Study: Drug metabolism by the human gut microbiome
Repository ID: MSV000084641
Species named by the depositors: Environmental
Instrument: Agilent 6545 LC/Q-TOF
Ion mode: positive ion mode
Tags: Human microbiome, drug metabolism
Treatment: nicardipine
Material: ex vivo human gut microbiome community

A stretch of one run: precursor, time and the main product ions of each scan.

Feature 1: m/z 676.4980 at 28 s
strong (>30%): 659.4890 659.4606 608.8438 603.6482 177.1114
medium (5-30%): 631.2868 581.9778 485.4354 457.9962 425.6520 383.9888 263.9369 168.9389 137.9724

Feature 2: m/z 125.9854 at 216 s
strong (>30%): 105.3334 101.0900 100.3766
medium (5-30%): 101.1009

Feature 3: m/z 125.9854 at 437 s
strong (>30%): 116.1627 113.1492 110.7256 103.0648

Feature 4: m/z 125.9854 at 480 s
strong (>30%): 105.9609 100.9590
medium (5-30%): 112.0870
weak (<5%): 112.0970 110.0590 105.9966 105.9840
